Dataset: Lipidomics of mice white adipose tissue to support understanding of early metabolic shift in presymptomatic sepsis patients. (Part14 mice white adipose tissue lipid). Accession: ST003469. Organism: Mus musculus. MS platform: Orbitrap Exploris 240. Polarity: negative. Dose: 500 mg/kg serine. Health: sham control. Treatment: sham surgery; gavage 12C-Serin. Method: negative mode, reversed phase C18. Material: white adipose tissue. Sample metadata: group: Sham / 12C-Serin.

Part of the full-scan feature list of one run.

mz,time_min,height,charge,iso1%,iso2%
701.086,2.04,4.6e5,1,60,42
625.105,2.04,3.9e5,1,55,31
678.061,2.04,3.4e5,-,-,-
731.040,2.04,3.3e5,-,-,-
693.035,2.04,2.9e5,1,62,56
732.038,2.04,2.7e5,1,28,-
701.968,2.04,2.1e5,-,-,-
1159.170,2.04,1.8e5,-,-,-
741.014,2.04,1.7e5,-,-,-
625.031,2.04,1.7e5,-,-,-
705.008,2.04,1.5e5,-,-,-
669.115,2.04,1.4e5,-,-,-
377.273,2.04,1.2e5,-,-,-
665.155,2.04,1.1e5,-,-,-
743.134,2.04,1.0e5,-,-,-
424.911,2.04,8.0e4,-,-,-
864.972,2.04,7.9e4,-,-,-
748.044,2.05,3.4e5,1,33,39
720.091,2.05,3.2e5,1,53,-
635.059,2.05,2.0e5,-,-,-
704.006,2.05,1.9e5,-,-,-
294.885,2.05,1.6e5,-,-,-
201.071,2.05,1.5e5,-,-,-
706.007,2.05,1.4e5,-,-,-
715.036,2.05,1.2e5,-,-,-
693.135,2.05,1.2e5,-,-,-
257.768,2.05,1.2e5,-,-,-
668.117,2.06,1.6e5,-,-,-
716.033,2.06,1.5e5,-,-,-
962.291,2.06,1.2e5,-,-,-
327.233,2.07,5.0e5,1,19,-
762.058,2.07,1.8e5,1,46,63
889.369,2.07,1.8e5,1,73,-
679.062,2.07,1.8e5,-,-,-
490.072,2.07,1.3e5,-,-,-
488.074,2.07,1.1e5,-,-,-
474.192,2.08,4.5e5,1,20,-
445.239,2.08,3.1e5,-,-,-
523.062,2.08,2.5e5,1,43,-
466.160,2.08,2.4e5,-,-,-
852.231,2.08,1.7e5,1,67,-
417.244,2.08,1.5e5,-,-,-
833.307,2.08,1.2e5,-,-,-
452.139,2.08,9.8e4,-,-,-
429.266,2.08,9.5e4,-,-,-
727.105,2.08,8.5e4,-,-,-
390.040,2.09,1.4e5,-,-,-
712.030,2.09,1.3e5,-,-,-
388.043,2.09,1.2e5,-,-,-
702.000,2.10,1.0e5,-,-,-
655.976,2.11,7.8e4,1,49,65
207.837,2.12,4.1e5,-,-,-
231.918,2.12,1.1e5,-,-,-
228.960,2.12,8.8e4,-,-,-
219.845,2.13,6.3e5,-,-,-
205.840,2.13,4.1e5,-,-,-
221.842,2.13,4.0e5,-,-,-
215.868,2.13,3.5e5,-,-,-
577.084,2.13,2.3e5,1,41,32
596.010,2.13,2.2e5,1,54,-
229.874,2.13,1.6e5,-,-,-
257.819,2.13,1.4e5,-,-,-
209.834,2.13,1.4e5,-,-,-
255.822,2.13,1.4e5,-,-,-
585.981,2.13,1.2e5,1,46,81
303.939,2.13,1.2e5,-,-,-
204.974,2.13,1.1e5,-,-,-
219.892,2.13,1.0e5,-,-,-
223.839,2.13,8.6e4,-,-,-
313.968,2.13,8.1e4,-,-,-
221.889,2.13,8.0e4,-,-,-
229.920,2.14,1.5e5,-,-,-
502.138,2.14,1.5e5,-,-,-
261.892,2.14,1.4e5,-,-,-
606.038,2.14,1.0e5,-,-,-
512.166,2.14,9.5e4,1,38,37
504.135,2.14,9.3e4,-,-,-
252.996,2.14,9.1e4,-,-,-
263.889,2.14,8.8e4,-,-,-
346.018,2.14,8.1e4,-,-,-
239.949,2.16,2.0e5,-,-,-
517.240,2.16,1.9e5,-,-,-
513.117,2.16,1.6e5,-,-,-
489.246,2.16,1.4e5,-,-,-
515.114,2.16,1.1e5,-,-,-
595.100,2.17,4.0e5,1,48,35
671.099,2.17,2.4e5,-,-,-
477.141,2.17,2.3e5,-,-,-
672.100,2.17,1.7e5,-,-,-
523.061,2.17,1.6e5,-,-,-
459.132,2.17,1.5e5,-,-,-
381.105,2.17,7.9e4,-,-,-
371.066,2.18,5.0e5,1,34,20
495.221,2.18,2.4e5,1,29,-
801.399,2.18,2.4e5,-,-,-
378.858,2.18,8.3e4,-,-,-
740.124,2.19,1.8e5,1,29,-
508.876,2.19,1.4e5,-,-,-
378.918,2.19,1.1e5,-,-,-
353.200,2.19,1.1e5,-,-,-
412.192,2.19,9.1e4,1,30,-
870.082,2.19,9.0e4,-,-,-
604.150,2.20,6.7e5,1,32,10
417.244,2.20,5.9e5,1,23,13
735.520,2.20,5.1e5,1,36,-
672.137,2.20,4.7e5,1,31,7
265.148,2.20,4.5e5,1,10,-
542.179,2.20,3.9e5,1,23,-
277.184,2.20,3.9e5,1,14,-
429.195,2.20,3.8e5,1,21,-
429.266,2.20,3.4e5,1,19,-
683.504,2.20,3.2e5,1,40,-
293.179,2.20,2.9e5,1,12,-
291.200,2.20,2.7e5,1,22,-
1358.057,2.20,2.4e5,1,77,-
305.216,2.20,2.0e5,-,-,-
365.246,2.20,2.0e5,-,-,-
309.174,2.20,2.0e5,-,-,-
734.107,2.20,1.9e5,1,36,-
513.226,2.20,1.9e5,-,-,-
620.122,2.20,1.9e5,1,30,35
725.493,2.20,1.6e5,-,-,-
903.386,2.20,1.6e5,1,54,-
802.095,2.20,1.5e5,-,-,-
751.514,2.20,1.5e5,-,-,-
787.427,2.20,1.5e5,-,-,-
997.810,2.20,1.3e5,1,45,-
575.197,2.20,1.2e5,1,29,-
734.523,2.20,1.2e5,-,-,-
353.142,2.20,1.2e5,-,-,-
253.217,2.20,1.1e5,-,-,-
588.172,2.20,1.1e5,1,37,-
231.932,2.20,1.1e5,-,-,-
239.903,2.20,1.1e5,-,-,-
459.291,2.20,1.0e5,-,-,-
784.426,2.20,1.0e5,-,-,-
375.275,2.20,1.0e5,-,-,-
203.082,2.20,9.9e4,-,-,-
803.506,2.20,9.5e4,-,-,-
337.205,2.20,9.5e4,-,-,-
427.287,2.20,9.4e4,1,40,-
785.425,2.20,9.3e4,1,60,-
750.080,2.20,9.0e4,-,-,-
1011.409,2.20,8.3e4,-,-,-
678.092,2.20,8.2e4,-,-,-
462.168,2.20,8.2e4,-,-,-
610.167,2.20,8.1e4,-,-,-
943.421,2.20,8.1e4,-,-,-
397.226,2.20,7.9e4,-,-,-
381.231,2.20,7.8e4,-,-,-
388.874,2.20,7.8e4,-,-,-
576.863,2.20,7.6e4,-,-,-
248.900,2.21,1.9e5,-,-,-
688.109,2.21,1.2e5,1,33,46
225.025,2.21,1.0e5,-,-,-
807.394,2.21,1.0e5,-,-,-
586.819,2.21,1.0e5,-,-,-
643.184,2.21,9.9e4,1,36,-
377.272,2.21,9.5e4,-,-,-
205.988,2.21,8.3e4,-,-,-
486.192,2.21,7.9e4,-,-,-
731.508,2.21,7.9e4,1,56,-
803.397,2.22,3.2e5,1,62,69
373.045,2.22,1.8e5,1,31,-
802.400,2.22,1.7e5,-,-,-
793.406,2.22,1.0e5,-,-,-
446.845,2.22,9.3e4,-,-,-
322.887,2.22,8.9e4,-,-,-
305.917,2.22,8.5e4,-,-,-
466.160,2.23,3.5e5,1,26,-
310.870,2.23,1.3e5,-,-,-
415.191,2.23,1.1e5,-,-,-
456.862,2.23,1.1e5,-,-,-
431.033,2.23,9.6e4,1,40,-
428.270,2.23,8.9e4,-,-,-
458.128,2.24,5.8e5,-,-,-
452.139,2.24,3.1e5,1,26,-
203.087,2.24,2.7e5,-,-,-
382.145,2.24,1.9e5,-,-,-
532.151,2.24,1.3e5,-,-,-
303.233,2.25,4.2e5,1,24,-
584.078,2.25,2.5e5,1,51,33
488.116,2.25,1.7e5,-,-,-
300.026,2.25,1.6e5,-,-,-
717.104,2.25,1.3e5,-,-,-
515.114,2.25,1.2e5,-,-,-
301.023,2.25,1.1e5,-,-,-
859.346,2.25,1.1e5,-,-,-
465.207,2.25,8.3e4,-,-,-
719.104,2.25,7.9e4,-,-,-
666.005,2.27,3.9e5,1,49,39
414.059,2.27,1.6e5,1,37,-
466.071,2.27,1.3e5,-,-,-
489.246,2.27,1.2e5,-,-,-
464.074,2.27,1.1e5,-,-,-
655.976,2.28,4.6e5,1,63,62
637.048,2.28,3.4e5,1,57,39
493.242,2.28,2.8e5,-,-,-
416.056,2.28,1.8e5,-,-,-
512.166,2.28,1.0e5,-,-,-
591.118,2.28,1.0e5,-,-,-
504.135,2.28,9.5e4,-,-,-
271.921,2.28,9.5e4,-,-,-
681.057,2.28,8.6e4,-,-,-
308.907,2.28,8.4e4,-,-,-
447.064,2.29,3.9e5,1,43,-
785.092,2.29,3.3e5,1,52,-
816.021,2.29,1.9e5,1,68,46
645.948,2.29,1.6e5,1,45,84
502.137,2.29,1.5e5,-,-,-
734.095,2.29,1.5e5,1,60,46
707.076,2.29,1.5e5,1,52,75
651.104,2.30,3.8e5,1,52,18
805.993,2.30,3.5e5,1,62,76
670.029,2.30,2.0e5,1,62,-
255.822,2.30,1.4e5,-,-,-
683.057,2.30,1.3e5,-,-,-
701.981,2.30,9.4e4,1,54,65
313.968,2.30,8.8e4,-,-,-
228.960,2.30,8.3e4,-,-,-
256.955,2.31,4.9e5,-,-,-
672.006,2.31,4.7e5,1,48,61
653.080,2.31,3.3e5,1,63,37
682.035,2.31,2.5e5,-,-,-
787.065,2.31,2.3e5,1,70,63
299.002,2.31,1.9e5,-,-,-
229.874,2.31,1.6e5,-,-,-
261.892,2.31,1.6e5,-,-,-
204.974,2.31,1.2e5,-,-,-
263.889,2.31,9.8e4,-,-,-
691.952,2.31,9.4e4,-,-,-
303.939,2.31,9.2e4,-,-,-
795.963,2.31,9.2e4,1,74,109
676.003,2.31,9.1e4,-,-,-
693.951,2.31,8.8e4,-,-,-
684.032,2.31,8.1e4,-,-,-
217.866,2.32,2.4e5,-,-,-
480.150,2.32,1.5e5,-,-,-
663.973,2.32,1.5e5,-,-,-
257.819,2.32,1.4e5,-,-,-
209.834,2.32,1.2e5,-,-,-
231.917,2.32,1.1e5,-,-,-
661.978,2.32,1.1e5,-,-,-
516.129,2.32,9.6e4,-,-,-
482.146,2.32,7.6e4,1,41,-
210.950,2.33,6.5e5,-,-,-
341.049,2.33,2.8e5,1,15,-
252.996,2.34,8.7e4,-,-,-
663.998,2.35,2.9e5,-,-,-
230.766,2.35,1.5e5,-,-,-
255.770,2.35,1.4e5,-,-,-
661.998,2.35,1.3e5,-,-,-
583.986,2.36,6.3e5,1,55,-
645.991,2.36,5.4e5,-,-,-
610.983,2.36,4.6e5,-,-,-
656.020,2.36,4.3e5,-,-,-
623.955,2.36,3.7e5,-,-,-
647.989,2.36,3.3e5,-,-,-
591.136,2.36,2.7e5,-,-,-
610.062,2.36,2.7e5,-,-,-
621.091,2.36,2.6e5,-,-,-
602.003,2.36,2.5e5,-,-,-
604.043,2.36,2.4e5,-,-,-
593.097,2.36,2.1e5,-,-,-
645.073,2.36,2.1e5,-,-,-
533.117,2.38,6.4e5,1,41,-
551.011,2.38,4.4e5,-,-,-
544.039,2.38,2.3e5,-,-,-
201.071,2.39,3.8e5,-,-,-
365.884,2.39,2.3e5,-,-,-
446.846,2.39,1.4e5,-,-,-
371.065,2.40,4.5e5,-,-,-
551.147,2.40,4.0e5,-,-,-
227.494,2.40,3.9e5,-,-,-
440.889,2.40,3.8e5,-,-,-
221.025,2.40,3.8e5,-,-,-
248.900,2.40,3.2e5,-,-,-
235.926,2.41,6.5e5,-,-,-
398.131,2.41,5.8e5,-,-,-
239.949,2.41,5.0e5,-,-,-
484.213,2.41,4.6e5,-,-,-
229.921,2.41,4.1e5,-,-,-
320.886,2.41,3.7e5,-,-,-
725.424,2.41,2.9e5,-,-,-
448.108,2.41,2.5e5,-,-,-
343.994,2.41,1.9e5,-,-,-
299.026,2.41,1.7e5,-,-,-
694.366,2.42,6.8e5,-,-,-
474.184,2.42,5.7e5,-,-,-
215.868,2.42,5.1e5,-,-,-
491.189,2.42,5.0e5,1,28,-
277.184,2.42,4.5e5,-,-,-
291.200,2.42,4.3e5,-,-,-
938.628,2.42,3.4e5,1,65,-
607.136,2.42,3.4e5,-,-,-
502.085,2.42,3.1e5,-,-,-
231.917,2.42,3.0e5,-,-,-
308.907,2.42,2.0e5,-,-,-
417.093,2.42,1.3e5,-,-,-
225.897,2.43,3.2e5,-,-,-
731.067,2.43,1.9e5,-,-,-
378.918,2.43,1.8e5,-,-,-
675.127,2.43,1.5e5,-,-,-
408.160,2.44,6.8e5,-,-,-
373.045,2.44,6.6e5,1,23,-
521.083,2.44,3.4e5,-,-,-
313.078,2.44,2.9e5,-,-,-
438.079,2.44,1.8e5,-,-,-
297.047,2.44,1.3e5,-,-,-
446.085,2.45,3.9e5,-,-,-
508.876,2.45,1.6e5,-,-,-
734.096,2.45,1.6e5,-,-,-
221.889,2.46,2.9e5,-,-,-
652.044,2.46,2.7e5,1,49,-
707.076,2.46,2.5e5,1,53,66
785.092,2.46,2.4e5,1,74,-
577.109,2.46,1.1e5,-,-,-
623.089,2.47,4.3e5,1,45,33
642.015,2.47,3.6e5,1,44,46
680.057,2.47,2.1e5,-,-,-
681.058,2.47,1.6e5,1,47,-
805.993,2.47,1.6e5,-,-,-
597.011,2.47,1.5e5,-,-,-
456.131,2.47,8.5e4,-,-,-
595.096,2.47,7.9e4,-,-,-
670.028,2.48,2.5e5,1,50,61
651.103,2.48,2.5e5,1,51,30
598.007,2.48,2.0e5,1,42,-
631.986,2.48,1.6e5,1,43,91
807.991,2.48,1.0e5,-,-,-
579.083,2.48,8.9e4,-,-,-
578.084,2.50,1.1e5,-,-,-
585.981,2.51,1.3e5,1,43,93
492.109,2.51,1.2e5,-,-,-
494.106,2.51,8.8e4,-,-,-
547.092,2.53,2.2e5,1,39,25
566.017,2.53,1.7e5,1,39,59
555.988,2.53,1.0e5,1,47,84
576.046,2.53,7.8e4,1,31,-
502.138,2.55,1.4e5,-,-,-
419.180,2.56,9.7e4,1,33,-
205.840,2.60,4.8e5,-,-,-
221.842,2.60,4.5e5,-,-,-
209.834,2.61,1.8e5,-,-,-
607.059,2.62,4.6e5,1,46,26
625.984,2.62,2.6e5,1,50,61
615.955,2.62,2.5e5,1,44,86
636.013,2.62,9.5e4,1,44,29
619.950,2.62,7.6e4,1,52,-
566.017,2.64,8.7e4,1,46,45
210.950,2.65,5.7e5,-,-,-
257.819,2.65,1.6e5,-,-,-
547.092,2.65,1.3e5,1,39,-
228.960,2.65,8.1e4,-,-,-
468.150,2.66,2.5e5,1,26,60
504.129,2.66,2.3e5,1,21,72
223.839,2.66,8.7e4,-,-,-
416.074,2.66,7.7e4,-,-,-
428.074,2.67,1.2e5,1,20,85
680.057,2.67,1.1e5,-,-,-
671.029,2.67,9.7e4,-,-,-
470.084,2.69,8.4e4,-,-,-
466.090,2.70,2.5e5,1,28,104
299.002,2.70,1.9e5,-,-,-
671.099,2.70,1.7e5,1,61,49
476.119,2.70,7.9e4,-,-,-
255.822,2.72,1.4e5,-,-,-
204.974,2.74,1.4e5,-,-,-
207.837,2.80,5.4e5,-,-,-
670.028,2.82,3.2e5,1,47,69
341.049,2.82,2.6e5,1,13,-
651.103,2.82,2.4e5,1,54,40
232.764,2.82,2.4e5,-,-,-
303.939,2.82,1.6e5,-,-,-
261.892,2.82,1.5e5,-,-,-
680.057,2.82,1.4e5,1,58,42
230.766,2.82,1.4e5,-,-,-
659.999,2.82,1.3e5,1,68,100
234.761,2.83,1.8e5,-,-,-
305.936,2.85,1.0e5,-,-,-
263.889,2.88,1.1e5,-,-,-
313.968,2.88,9.0e4,-,-,-
229.874,2.90,1.7e5,-,-,-
788.055,2.92,2.0e5,-,-,-
768.053,2.92,1.7e5,-,-,-
257.768,2.92,8.0e4,-,-,-
770.996,2.93,6.2e5,-,-,-
732.022,2.93,5.3e5,-,-,-
203.074,2.93,5.3e5,-,-,-
759.022,2.93,4.7e5,1,58,-
769.127,2.93,4.0e5,-,-,-
750.041,2.93,2.8e5,1,53,-
201.071,2.93,2.5e5,-,-,-
767.153,2.93,1.5e5,-,-,-
790.054,2.93,1.5e5,-,-,-
795.032,2.94,5.5e5,-,-,-
804.059,2.94,4.7e5,1,64,53
224.027,2.94,3.8e5,-,-,-
752.081,2.94,3.6e5,1,55,-
812.034,2.94,3.0e5,1,69,-
